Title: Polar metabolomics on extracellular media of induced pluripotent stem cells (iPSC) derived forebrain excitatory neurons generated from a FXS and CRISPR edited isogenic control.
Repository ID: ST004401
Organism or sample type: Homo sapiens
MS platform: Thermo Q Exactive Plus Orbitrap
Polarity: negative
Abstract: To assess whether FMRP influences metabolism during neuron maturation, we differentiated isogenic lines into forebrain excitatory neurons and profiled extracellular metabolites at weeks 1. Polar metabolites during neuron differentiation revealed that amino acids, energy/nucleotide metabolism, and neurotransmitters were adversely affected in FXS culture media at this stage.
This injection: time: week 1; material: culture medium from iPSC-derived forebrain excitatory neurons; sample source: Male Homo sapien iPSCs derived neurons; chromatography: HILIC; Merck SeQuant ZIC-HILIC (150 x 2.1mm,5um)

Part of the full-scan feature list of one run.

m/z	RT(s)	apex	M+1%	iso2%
129.045	389	3.7e4	-	-
137.071	389	3.7e4	-	-
139.062	389	3.6e4	-	-
271.132	389	3.6e4	-	-
280.096	389	3.3e4	-	-
139.014	389	3.3e4	-	-
107.060	389	3.1e4	-	-
245.079	389	3.1e4	-	-
193.072	390	1.0e5	-	-
123.066	390	4.6e4	-	-
197.057	390	4.0e4	-	-
174.055	390	3.8e4	-	-
255.133	391	2.6e5	-	-
206.046	392	8.4e4	-	-
262.029	392	6.5e4	-	-
190.061	392	6.0e4	-	-
215.056	392	5.6e4	-	-
143.070	392	5.0e4	-	-
124.970	392	4.5e4	-	-
239.871	392	3.8e4	-	-
253.145	392	3.0e4	-	-
230.104	393	2.3e5	-	-
154.946	393	2.0e5	-	-
106.036	393	6.6e4	-	-
131.043	393	6.6e4	-	-
174.030	393	6.3e4	-	-
201.049	393	5.4e4	-	-
229.072	393	5.4e4	-	-
214.109	393	5.3e4	-	-
192.077	393	5.2e4	-	-
199.098	393	5.1e4	-	-
134.972	393	4.7e4	-	-
263.105	393	4.3e4	-	-
221.104	393	4.2e4	-	-
273.111	393	4.2e4	-	-
153.066	393	4.1e4	-	-
327.160	393	4.0e4	-	-
257.079	393	3.9e4	-	-
283.131	393	3.7e4	-	-
80.010	393	3.5e4	-	-
